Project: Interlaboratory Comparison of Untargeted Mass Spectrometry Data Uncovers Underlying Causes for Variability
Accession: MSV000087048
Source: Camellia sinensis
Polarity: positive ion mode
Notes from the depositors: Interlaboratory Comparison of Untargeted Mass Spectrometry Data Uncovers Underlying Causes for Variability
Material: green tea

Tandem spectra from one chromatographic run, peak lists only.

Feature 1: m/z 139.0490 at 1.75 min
| mass | Relative intensity |
| :-: | :-: |
| 60.986 | 11 |
| 76.998 | 7 |
| 86.005 | 24 |
| 93.036 | 11 |
| 96.962 | 10 |
| 97.968 | 7 |
| 97.995 | 9 |
| 98.962 | 95 |
| 98.985 | 31 |
| 100.958 | 38 |
| 102.013 | 100 |
| 111.044 | 16 |
| 116.004 | 13 |
| 121.973 | 10 |

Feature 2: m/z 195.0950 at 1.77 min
| mass | Relative intensity |
| :-: | :-: |
| 71.954 | 3 |
| 72.937 | 18 |
| 79.023 | 3 |
| 110.070 | 4 |
| 113.964 | 56 |
| 114.949 | 11 |
| 115.939 | 5 |
| 118.925 | 18 |
| 132.959 | 4 |
| 133.949 | 21 |
| 134.957 | 15 |
| 135.045 | 13 |
| 138.067 | 100 |
| 155.974 | 5 |

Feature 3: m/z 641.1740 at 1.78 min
| mass | Relative intensity |
| :-: | :-: |
| 139.039 | 100 |
| 140.042 | 6 |
| 151.033 | 7 |
| 163.040 | 17 |
| 289.068 | 12 |
| 417.057 | 6 |
| 455.096 | 6 |
| 545.110 | 9 |
| 555.090 | 18 |
| 573.100 | 14 |
| 591.111 | 20 |
| 605.125 | 6 |
| 609.128 | 8 |
| 623.137 | 7 |

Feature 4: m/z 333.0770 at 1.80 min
| mass | Relative intensity |
| :-: | :-: |
| 139.041 | 9 |
| 151.038 | 4 |
| 153.019 | 100 |
| 154.023 | 8 |
| 163.040 | 74 |
| 164.044 | 7 |
| 165.054 | 8 |
| 179.964 | 10 |
| 181.051 | 43 |
| 182.056 | 5 |
| 229.050 | 3 |
| 250.883 | 6 |
| 257.925 | 4 |
| 303.049 | 4 |

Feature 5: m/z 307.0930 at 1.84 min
| mass | Relative intensity |
| :-: | :-: |
| 139.041 | 100 |
| 151.041 | 9 |
| 163.037 | 14 |
| 168.916 | 7 |
| 169.068 | 9 |
| 180.959 | 10 |
| 181.054 | 8 |
| 212.907 | 8 |
| 221.984 | 18 |
| 230.916 | 64 |
| 232.905 | 12 |
| 247.060 | 10 |
| 249.039 | 9 |
| 265.977 | 10 |

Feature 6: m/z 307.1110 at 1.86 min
| mass | Relative intensity |
| :-: | :-: |
| 127.040 | 3 |
| 139.040 | 100 |
| 140.044 | 11 |
| 151.039 | 6 |
| 163.039 | 7 |
| 169.051 | 4 |
| 169.070 | 19 |
| 181.050 | 12 |
| 195.063 | 4 |
| 212.907 | 3 |
| 223.063 | 3 |
| 230.916 | 19 |
| 247.059 | 3 |
| 266.975 | 3 |

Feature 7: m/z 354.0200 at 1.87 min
| mass | Relative intensity |
| :-: | :-: |
| 209.961 | 22 |
| 233.960 | 14 |
| 234.966 | 12 |
| 237.953 | 6 |
| 247.978 | 6 |
| 251.972 | 24 |
| 259.978 | 11 |
| 260.980 | 11 |
| 277.988 | 14 |
| 318.991 | 7 |
| 335.994 | 40 |
| 337.000 | 100 |
| 338.002 | 17 |
| 339.008 | 7 |

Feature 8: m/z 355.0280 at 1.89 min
| mass | Relative intensity |
| :-: | :-: |
| 139.040 | 100 |
| 162.974 | 10 |
| 163.037 | 13 |
| 164.968 | 77 |
| 192.954 | 9 |
| 204.998 | 8 |
| 278.942 | 8 |
| 302.083 | 8 |
| 314.990 | 39 |
| 315.980 | 8 |
| 317.984 | 50 |
| 318.992 | 14 |
| 336.998 | 68 |
| 338.004 | 9 |

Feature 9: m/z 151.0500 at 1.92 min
| mass | Relative intensity |
| :-: | :-: |
| 72.938 | 22 |
| 77.038 | 5 |
| 79.056 | 4 |
| 95.049 | 9 |
| 105.033 | 5 |
| 107.049 | 8 |
| 111.969 | 4 |
| 113.965 | 42 |
| 123.045 | 100 |
| 124.048 | 7 |
| 125.062 | 8 |
| 133.030 | 55 |
| 134.031 | 5 |
| 135.045 | 10 |

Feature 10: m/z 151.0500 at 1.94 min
| mass | Relative intensity |
| :-: | :-: |
| 70.959 | 4 |
| 72.937 | 46 |
| 77.039 | 5 |
| 79.054 | 3 |
| 95.050 | 7 |
| 111.970 | 6 |
| 111.986 | 4 |
| 113.964 | 100 |
| 123.045 | 80 |
| 124.047 | 8 |
| 125.061 | 10 |
| 133.029 | 46 |
| 134.033 | 6 |
| 135.046 | 9 |

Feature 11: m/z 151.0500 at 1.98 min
| mass | Relative intensity |
| :-: | :-: |
| 70.943 | 3 |
| 70.958 | 4 |
| 71.953 | 2 |
| 72.938 | 46 |
| 95.050 | 1 |
| 111.969 | 8 |
| 111.984 | 5 |
| 113.964 | 100 |
| 119.051 | 2 |
| 123.045 | 12 |
| 125.059 | 2 |
| 133.029 | 5 |

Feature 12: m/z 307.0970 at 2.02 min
| mass | Relative intensity |
| :-: | :-: |
| 123.044 | 1 |
| 139.040 | 100 |
| 140.043 | 8 |
| 141.044 | 1 |
| 151.040 | 6 |
| 163.040 | 10 |
| 169.050 | 6 |
| 177.056 | 1 |
| 181.050 | 10 |
| 195.065 | 3 |
| 205.051 | 2 |
| 223.061 | 3 |
| 247.059 | 2 |
| 289.070 | 2 |

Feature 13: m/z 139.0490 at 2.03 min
| mass | Relative intensity |
| :-: | :-: |
| 65.039 | 16 |
| 76.999 | 7 |
| 80.946 | 9 |
| 80.976 | 7 |
| 86.004 | 15 |
| 98.961 | 70 |
| 98.985 | 45 |
| 100.957 | 17 |
| 102.014 | 100 |
| 107.000 | 9 |
| 111.045 | 33 |
| 120.046 | 23 |
| 121.030 | 28 |
| 121.974 | 9 |

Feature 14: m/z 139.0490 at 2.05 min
| mass | Relative intensity |
| :-: | :-: |
| 60.986 | 14 |
| 65.037 | 9 |
| 76.998 | 7 |
| 86.005 | 8 |
| 93.035 | 14 |
| 97.971 | 9 |
| 98.962 | 76 |
| 98.985 | 30 |
| 100.958 | 16 |
| 102.013 | 100 |
| 111.043 | 40 |
| 120.025 | 13 |
| 120.043 | 13 |
| 121.029 | 22 |

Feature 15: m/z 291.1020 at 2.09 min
| mass | Relative intensity |
| :-: | :-: |
| 123.045 | 43 |
| 124.048 | 4 |
| 139.040 | 100 |
| 139.073 | 3 |
| 140.043 | 9 |
| 147.045 | 17 |
| 151.040 | 3 |
| 161.061 | 3 |
| 163.040 | 2 |
| 165.055 | 23 |
| 169.050 | 3 |
| 207.066 | 14 |
| 249.076 | 3 |
| 273.076 | 3 |

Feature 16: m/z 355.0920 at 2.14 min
| mass | Relative intensity |
| :-: | :-: |
| 123.044 | 26 |
| 135.048 | 16 |
| 139.039 | 21 |
| 163.038 | 26 |
| 198.018 | 21 |
| 232.008 | 18 |
| 237.035 | 23 |
| 247.063 | 18 |
| 254.877 | 16 |
| 258.041 | 21 |
| 311.057 | 47 |
| 312.059 | 16 |
| 315.971 | 100 |
| 326.991 | 18 |

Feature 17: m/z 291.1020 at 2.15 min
| mass | Relative intensity |
| :-: | :-: |
| 123.044 | 41 |
| 124.045 | 6 |
| 136.933 | 5 |
| 139.039 | 100 |
| 140.046 | 7 |
| 147.042 | 20 |
| 151.040 | 5 |
| 161.062 | 4 |
| 165.055 | 24 |
| 195.087 | 5 |
| 207.067 | 11 |
| 212.933 | 5 |
| 212.948 | 4 |
| 214.947 | 4 |

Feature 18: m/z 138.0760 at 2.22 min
| mass | Relative intensity |
| :-: | :-: |
| 69.046 | 20 |
| 83.061 | 33 |
| 86.004 | 3 |
| 96.963 | 3 |
| 97.043 | 2 |
| 98.962 | 19 |
| 98.985 | 8 |
| 100.958 | 4 |
| 109.041 | 9 |
| 110.072 | 100 |
| 111.045 | 4 |
| 111.056 | 7 |
| 111.074 | 9 |
| 123.043 | 27 |

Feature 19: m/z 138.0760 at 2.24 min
| mass | Relative intensity |
| :-: | :-: |
| 69.045 | 18 |
| 83.061 | 23 |
| 86.004 | 10 |
| 96.961 | 7 |
| 97.969 | 7 |
| 98.962 | 33 |
| 98.985 | 23 |
| 100.957 | 6 |
| 109.039 | 7 |
| 110.072 | 100 |
| 111.043 | 9 |
| 111.076 | 15 |
| 121.030 | 10 |
| 123.042 | 16 |

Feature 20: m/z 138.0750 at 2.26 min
| mass | Relative intensity |
| :-: | :-: |
| 69.045 | 25 |
| 76.998 | 9 |
| 83.061 | 32 |
| 97.039 | 13 |
| 98.961 | 74 |
| 98.984 | 43 |
| 100.957 | 19 |
| 109.038 | 16 |
| 110.072 | 100 |
| 111.043 | 12 |
| 111.058 | 11 |
| 121.026 | 15 |
| 122.036 | 15 |
| 123.043 | 33 |

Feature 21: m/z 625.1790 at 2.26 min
| mass | Relative intensity |
| :-: | :-: |
| 139.039 | 31 |
| 151.041 | 14 |
| 195.088 | 7 |
| 289.070 | 48 |
| 290.076 | 9 |
| 301.072 | 18 |
| 307.081 | 21 |
| 308.085 | 5 |
| 319.082 | 100 |
| 320.084 | 19 |
| 439.101 | 10 |
| 440.108 | 5 |
| 457.113 | 15 |
| 458.118 | 5 |

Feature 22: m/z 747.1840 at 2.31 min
| mass | Relative intensity |
| :-: | :-: |
| 123.043 | 40 |
| 127.039 | 28 |
| 139.040 | 49 |
| 153.019 | 74 |
| 179.034 | 32 |
| 287.053 | 100 |
| 305.067 | 57 |
| 409.089 | 30 |
| 425.089 | 80 |
| 426.089 | 66 |
| 427.092 | 28 |
| 443.099 | 61 |
| 578.102 | 27 |
| 579.110 | 31 |

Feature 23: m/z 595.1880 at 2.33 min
| mass | Relative intensity |
| :-: | :-: |
| 313.072 | 26 |
| 379.084 | 25 |
| 409.091 | 22 |
| 415.100 | 23 |
| 427.102 | 32 |
| 433.112 | 75 |
| 439.101 | 25 |
| 457.114 | 100 |
| 458.116 | 28 |
| 475.123 | 23 |
| 511.120 | 31 |
| 541.134 | 31 |
| 559.143 | 37 |
| 577.154 | 43 |

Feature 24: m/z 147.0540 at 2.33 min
| mass | Relative intensity |
| :-: | :-: |
| 65.039 | 1 |
| 91.055 | 39 |
| 92.058 | 3 |
| 119.050 | 100 |
| 119.081 | 2 |
| 120.054 | 9 |

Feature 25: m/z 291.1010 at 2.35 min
| mass | Relative intensity |
| :-: | :-: |
| 123.045 | 42 |
| 124.049 | 4 |
| 139.040 | 100 |
| 140.043 | 7 |
| 147.045 | 17 |
| 151.040 | 4 |
| 161.061 | 3 |
| 163.040 | 3 |
| 165.056 | 21 |
| 166.059 | 2 |
| 169.050 | 3 |
| 207.066 | 15 |
| 249.075 | 3 |
| 273.075 | 3 |

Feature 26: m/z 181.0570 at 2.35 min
| mass | Relative intensity |
| :-: | :-: |
| 56.943 | 5 |
| 95.974 | 7 |
| 97.969 | 100 |
| 98.963 | 16 |
| 100.933 | 9 |
| 100.957 | 4 |
| 113.963 | 5 |
| 135.043 | 3 |
| 139.040 | 5 |
| 140.965 | 3 |
| 141.959 | 36 |
| 151.041 | 3 |
| 153.056 | 4 |
| 163.038 | 6 |

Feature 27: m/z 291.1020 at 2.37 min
| mass | Relative intensity |
| :-: | :-: |
| 123.045 | 45 |
| 124.048 | 4 |
| 139.040 | 100 |
| 139.075 | 5 |
| 140.043 | 8 |
| 147.045 | 16 |
| 151.040 | 3 |
| 161.060 | 2 |
| 163.040 | 2 |
| 165.056 | 21 |
| 169.050 | 3 |
| 207.066 | 15 |
| 249.076 | 3 |
| 273.076 | 3 |

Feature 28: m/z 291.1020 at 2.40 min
| mass | Relative intensity |
| :-: | :-: |
| 123.045 | 45 |
| 124.048 | 4 |
| 139.040 | 100 |
| 140.043 | 9 |
| 147.045 | 17 |
| 151.040 | 3 |
| 163.040 | 3 |
| 165.056 | 22 |
| 166.059 | 3 |
| 169.051 | 3 |
| 179.071 | 3 |
| 207.066 | 15 |
| 249.076 | 3 |
| 273.076 | 3 |

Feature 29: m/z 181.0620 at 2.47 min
| mass | Relative intensity |
| :-: | :-: |
| 95.974 | 13 |
| 97.970 | 100 |
| 98.963 | 14 |
| 98.970 | 4 |
| 100.930 | 5 |
| 100.956 | 7 |
| 113.965 | 8 |
| 139.039 | 6 |
| 139.962 | 5 |
| 140.955 | 3 |
| 141.960 | 34 |
| 163.042 | 4 |
| 165.018 | 9 |
| 181.065 | 14 |

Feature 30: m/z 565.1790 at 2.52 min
| mass | Relative intensity |
| :-: | :-: |
| 379.082 | 27 |
| 391.082 | 18 |
| 409.092 | 70 |
| 410.096 | 18 |
| 427.103 | 100 |
| 428.106 | 26 |
| 457.111 | 18 |
| 481.114 | 35 |
| 499.124 | 34 |
| 511.124 | 73 |
| 512.127 | 22 |
| 529.135 | 54 |
| 530.137 | 18 |
| 547.145 | 39 |

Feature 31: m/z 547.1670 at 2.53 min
| mass | Relative intensity |
| :-: | :-: |
| 379.081 | 27 |
| 391.081 | 16 |
| 409.091 | 50 |
| 410.098 | 16 |
| 427.102 | 100 |
| 428.105 | 19 |
| 481.114 | 58 |
| 482.116 | 16 |
| 493.113 | 20 |
| 499.122 | 40 |
| 511.124 | 82 |
| 512.127 | 24 |
| 529.135 | 58 |
| 530.136 | 19 |

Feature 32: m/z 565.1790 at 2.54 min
| mass | Relative intensity |
| :-: | :-: |
| 379.082 | 27 |
| 391.081 | 18 |
| 409.092 | 71 |
| 410.095 | 19 |
| 427.103 | 100 |
| 428.106 | 25 |
| 481.114 | 35 |
| 493.114 | 17 |
| 499.123 | 30 |
| 511.124 | 71 |
| 512.127 | 21 |
| 529.135 | 50 |
| 530.139 | 16 |
| 547.146 | 36 |

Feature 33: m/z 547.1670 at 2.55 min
| mass | Relative intensity |
| :-: | :-: |
| 379.081 | 49 |
| 397.093 | 20 |
| 409.090 | 77 |
| 427.104 | 100 |
| 428.110 | 21 |
| 451.105 | 25 |
| 469.112 | 23 |
| 481.111 | 79 |
| 493.114 | 27 |
| 499.122 | 35 |
| 511.127 | 94 |
| 512.128 | 42 |
| 529.134 | 84 |
| 530.141 | 22 |

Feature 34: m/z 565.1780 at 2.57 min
| mass | Relative intensity |
| :-: | :-: |
| 379.081 | 48 |
| 397.091 | 45 |
| 409.092 | 81 |
| 427.102 | 100 |
| 428.107 | 30 |
| 445.111 | 44 |
| 457.110 | 44 |
| 469.113 | 42 |
| 481.112 | 48 |
| 493.113 | 36 |
| 499.124 | 49 |
| 511.124 | 100 |
| 529.134 | 88 |
| 547.144 | 65 |

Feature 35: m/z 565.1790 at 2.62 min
| mass | Relative intensity |
| :-: | :-: |
| 379.081 | 53 |
| 397.092 | 75 |
| 409.093 | 72 |
| 427.101 | 58 |
| 445.111 | 75 |
| 451.102 | 38 |
| 457.111 | 93 |
| 469.113 | 79 |
| 481.113 | 55 |
| 493.113 | 44 |
| 499.124 | 57 |
| 511.124 | 84 |
| 529.134 | 100 |
| 547.143 | 87 |

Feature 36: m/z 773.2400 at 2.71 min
| mass | Relative intensity |
| :-: | :-: |
| 85.029 | 4 |
| 127.041 | 2 |
| 129.055 | 2 |
| 145.050 | 10 |
| 147.068 | 2 |
| 163.061 | 3 |
| 179.057 | 2 |
| 255.087 | 2 |
| 273.102 | 2 |
| 303.050 | 100 |
| 304.054 | 19 |
| 305.057 | 3 |
| 465.104 | 8 |
| 466.107 | 2 |

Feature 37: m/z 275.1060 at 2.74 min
| mass | Relative intensity |
| :-: | :-: |
| 107.050 | 28 |
| 125.024 | 18 |
| 139.040 | 100 |
| 140.041 | 10 |
| 145.065 | 5 |
| 149.060 | 32 |
| 163.040 | 7 |
| 165.940 | 4 |
| 177.015 | 3 |
| 191.072 | 20 |
| 193.930 | 5 |
| 195.936 | 6 |
| 233.082 | 5 |
| 257.043 | 4 |

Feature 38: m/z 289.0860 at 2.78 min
| mass | Relative intensity |
| :-: | :-: |
| 111.010 | 3 |
| 123.045 | 9 |
| 139.040 | 100 |
| 140.042 | 10 |
| 151.039 | 7 |
| 163.039 | 13 |
| 164.042 | 3 |
| 165.055 | 5 |
| 179.033 | 3 |
| 179.071 | 3 |
| 205.050 | 17 |
| 208.954 | 2 |
| 247.060 | 5 |
| 271.062 | 4 |

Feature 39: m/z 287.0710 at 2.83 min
| mass | Relative intensity |
| :-: | :-: |
| 123.045 | 26 |
| 135.043 | 27 |
| 139.040 | 100 |
| 151.041 | 18 |
| 153.020 | 8 |
| 163.040 | 14 |
| 165.055 | 9 |
| 168.914 | 7 |
| 205.050 | 12 |
| 206.939 | 8 |
| 208.976 | 16 |
| 241.050 | 8 |
| 259.060 | 11 |
| 271.062 | 8 |

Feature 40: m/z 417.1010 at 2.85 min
| mass | Relative intensity |
| :-: | :-: |
| 139.038 | 20 |
| 153.018 | 90 |
| 201.009 | 14 |
| 219.063 | 12 |
| 229.048 | 16 |
| 247.060 | 100 |
| 248.066 | 15 |
| 250.107 | 37 |
| 262.106 | 10 |
| 265.071 | 14 |
| 287.055 | 63 |
| 288.058 | 11 |
| 317.059 | 24 |
| 400.138 | 23 |

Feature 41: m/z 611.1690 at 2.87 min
| mass | Relative intensity |
| :-: | :-: |
| 139.039 | 18 |
| 153.019 | 12 |
| 163.038 | 13 |
| 262.110 | 10 |
| 287.053 | 14 |
| 303.050 | 100 |
| 304.053 | 16 |
| 363.047 | 10 |
| 395.074 | 28 |
| 433.115 | 17 |
| 465.107 | 10 |
| 575.121 | 31 |
| 576.123 | 11 |
| 593.129 | 26 |

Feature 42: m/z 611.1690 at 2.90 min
| mass | Relative intensity |
| :-: | :-: |
| 123.043 | 9 |
| 151.036 | 10 |
| 273.073 | 9 |
| 284.949 | 9 |
| 289.073 | 10 |
| 303.050 | 100 |
| 304.063 | 12 |
| 344.969 | 12 |
| 357.977 | 13 |
| 403.984 | 10 |
| 404.007 | 15 |
| 405.009 | 14 |
| 495.008 | 9 |
| 496.007 | 33 |

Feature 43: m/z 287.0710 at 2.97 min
| mass | Relative intensity |
| :-: | :-: |
| 121.029 | 46 |
| 123.045 | 25 |
| 139.040 | 100 |
| 151.043 | 9 |
| 153.019 | 72 |
| 154.023 | 7 |
| 158.081 | 6 |
| 163.040 | 24 |
| 165.054 | 12 |
| 196.135 | 6 |
| 205.049 | 18 |
| 206.938 | 13 |
| 207.064 | 6 |
| 208.976 | 10 |

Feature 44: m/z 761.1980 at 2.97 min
| mass | Relative intensity |
| :-: | :-: |
| 123.045 | 34 |
| 139.040 | 31 |
| 151.041 | 24 |
| 163.040 | 23 |
| 285.075 | 49 |
| 289.070 | 90 |
| 301.071 | 64 |
| 303.086 | 50 |
| 307.082 | 25 |
| 319.080 | 100 |
| 423.107 | 26 |
| 439.102 | 17 |
| 457.112 | 25 |
| 593.132 | 20 |

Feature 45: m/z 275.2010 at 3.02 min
| mass | Relative intensity |
| :-: | :-: |
| 128.119 | 16 |
| 129.104 | 18 |
| 131.049 | 21 |
| 139.040 | 100 |
| 163.040 | 12 |
| 193.928 | 10 |
| 201.138 | 30 |
| 202.123 | 59 |
| 203.069 | 10 |
| 219.149 | 21 |
| 231.064 | 12 |
| 244.143 | 26 |
| 258.160 | 29 |
| 259.062 | 11 |

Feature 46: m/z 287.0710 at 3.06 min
| mass | Relative intensity |
| :-: | :-: |
| 123.046 | 7 |
| 139.039 | 100 |
| 140.044 | 6 |
| 151.038 | 7 |
| 153.015 | 5 |
| 163.041 | 19 |
| 163.074 | 5 |
| 179.071 | 9 |
| 205.050 | 25 |
| 227.105 | 11 |
| 229.051 | 6 |
| 231.065 | 11 |
| 255.104 | 9 |
| 261.076 | 7 |

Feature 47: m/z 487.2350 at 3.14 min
| mass | Relative intensity |
| :-: | :-: |
| 137.061 | 28 |
| 139.041 | 40 |
| 147.047 | 49 |
| 151.077 | 12 |
| 153.017 | 23 |
| 167.036 | 31 |
| 303.050 | 100 |
| 304.056 | 10 |
| 309.103 | 15 |
| 309.120 | 19 |
| 323.127 | 12 |
| 335.127 | 11 |
| 363.019 | 38 |
| 401.122 | 10 |

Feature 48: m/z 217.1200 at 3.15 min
| mass | Relative intensity |
| :-: | :-: |
| 83.049 | 8 |
| 87.045 | 3 |
| 89.024 | 2 |
| 89.060 | 5 |
| 101.060 | 9 |
| 111.045 | 47 |
| 112.048 | 4 |
| 127.076 | 5 |
| 129.055 | 4 |
| 155.071 | 100 |
| 156.075 | 8 |
| 173.082 | 61 |
| 174.084 | 5 |
| 199.097 | 8 |

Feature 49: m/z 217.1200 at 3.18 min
| mass | Relative intensity |
| :-: | :-: |
| 83.049 | 3 |
| 89.061 | 3 |
| 101.061 | 4 |
| 111.045 | 25 |
| 127.075 | 3 |
| 136.932 | 5 |
| 155.071 | 44 |
| 156.073 | 3 |
| 173.082 | 31 |
| 174.084 | 3 |
| 175.078 | 2 |
| 177.092 | 100 |
| 189.092 | 3 |
| 199.096 | 3 |

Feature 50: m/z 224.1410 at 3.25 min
| mass | Relative intensity |
| :-: | :-: |
| 58.066 | 4 |
| 79.056 | 4 |
| 93.070 | 28 |
| 97.969 | 14 |
| 101.950 | 7 |
| 119.051 | 5 |
| 121.066 | 25 |
| 126.033 | 5 |
| 137.964 | 4 |
| 141.961 | 8 |
| 163.073 | 8 |
| 165.056 | 100 |
| 166.058 | 7 |
| 182.960 | 4 |

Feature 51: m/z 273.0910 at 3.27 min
| mass | Relative intensity |
| :-: | :-: |
| 107.052 | 27 |
| 123.045 | 100 |
| 139.039 | 57 |
| 147.044 | 24 |
| 149.061 | 12 |
| 150.952 | 17 |
| 153.019 | 46 |
| 165.938 | 17 |
| 175.108 | 11 |
| 179.936 | 15 |
| 189.053 | 17 |
| 193.928 | 27 |
| 195.938 | 24 |
| 208.978 | 16 |

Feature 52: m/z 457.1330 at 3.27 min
| mass | Relative intensity |
| :-: | :-: |
| 123.045 | 97 |
| 124.048 | 9 |
| 139.040 | 100 |
| 140.043 | 11 |
| 151.039 | 19 |
| 152.043 | 2 |
| 153.019 | 5 |
| 167.034 | 59 |
| 168.038 | 5 |
| 255.068 | 2 |
| 273.077 | 16 |
| 274.081 | 4 |
| 289.073 | 3 |
| 291.088 | 6 |

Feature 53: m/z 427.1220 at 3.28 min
| mass | Relative intensity |
| :-: | :-: |
| 107.050 | 100 |
| 108.053 | 7 |
| 139.040 | 82 |
| 140.043 | 6 |
| 149.060 | 7 |
| 151.041 | 4 |
| 153.019 | 33 |
| 154.023 | 2 |
| 257.081 | 13 |
| 258.086 | 3 |
| 275.091 | 19 |
| 276.096 | 5 |
| 345.006 | 1 |

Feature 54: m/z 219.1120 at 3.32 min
| mass | Relative intensity |
| :-: | :-: |
| 95.978 | 17 |
| 119.050 | 42 |
| 119.086 | 10 |
| 133.101 | 9 |
| 134.955 | 35 |
| 136.932 | 100 |
| 163.040 | 24 |
| 175.041 | 12 |
| 177.088 | 13 |
| 178.123 | 39 |
| 178.946 | 9 |
| 179.111 | 12 |
| 189.087 | 13 |
| 203.035 | 30 |

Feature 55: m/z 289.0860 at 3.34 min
| mass | Relative intensity |
| :-: | :-: |
| 111.008 | 6 |
| 123.046 | 4 |
| 139.039 | 100 |
| 140.043 | 11 |
| 147.042 | 2 |
| 151.039 | 7 |
| 162.032 | 2 |
| 163.039 | 22 |
| 164.042 | 2 |
| 165.056 | 2 |
| 179.071 | 7 |
| 205.050 | 16 |
| 247.059 | 3 |
| 271.061 | 5 |

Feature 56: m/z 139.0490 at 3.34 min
| mass | Relative intensity |
| :-: | :-: |
| 60.986 | 12 |
| 65.039 | 14 |
| 76.996 | 9 |
| 80.974 | 15 |
| 86.005 | 9 |
| 96.960 | 14 |
| 98.961 | 100 |
| 98.986 | 59 |
| 100.956 | 53 |
| 102.014 | 63 |
| 111.044 | 24 |
| 111.052 | 9 |
| 121.028 | 50 |
| 123.043 | 11 |

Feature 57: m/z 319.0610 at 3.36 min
| mass | Relative intensity |
| :-: | :-: |
| 123.045 | 26 |
| 137.058 | 36 |
| 139.037 | 45 |
| 151.041 | 52 |
| 153.019 | 47 |
| 161.063 | 33 |
| 163.039 | 42 |
| 163.073 | 60 |
| 167.032 | 59 |
| 217.053 | 100 |
| 222.033 | 25 |
| 263.061 | 59 |
| 275.061 | 29 |
| 311.125 | 27 |

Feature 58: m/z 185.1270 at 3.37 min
| mass | Relative intensity |
| :-: | :-: |
| 67.053 | 41 |
| 83.086 | 48 |
| 88.024 | 73 |
| 105.041 | 32 |
| 125.098 | 39 |
| 128.059 | 32 |
| 131.048 | 39 |
| 131.085 | 38 |
| 145.024 | 31 |
| 145.065 | 27 |
| 157.067 | 51 |
| 158.995 | 38 |
| 161.057 | 61 |
| 161.094 | 100 |

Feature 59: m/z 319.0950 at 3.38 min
| mass | Relative intensity |
| :-: | :-: |
| 123.045 | 13 |
| 124.050 | 2 |
| 137.062 | 2 |
| 147.044 | 17 |
| 148.048 | 3 |
| 163.076 | 1 |
| 165.016 | 2 |
| 165.056 | 14 |
| 166.058 | 1 |
| 167.035 | 100 |
| 168.039 | 8 |
| 179.036 | 5 |
| 197.042 | 6 |
| 209.046 | 3 |

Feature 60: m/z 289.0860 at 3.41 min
| mass | Relative intensity |
| :-: | :-: |
| 111.010 | 7 |
| 123.046 | 8 |
| 139.039 | 100 |
| 140.044 | 10 |
| 151.036 | 4 |
| 151.046 | 3 |
| 163.039 | 22 |
| 165.057 | 7 |
| 177.055 | 6 |
| 179.074 | 7 |
| 205.051 | 20 |
| 243.137 | 3 |
| 247.060 | 5 |
| 271.063 | 4 |
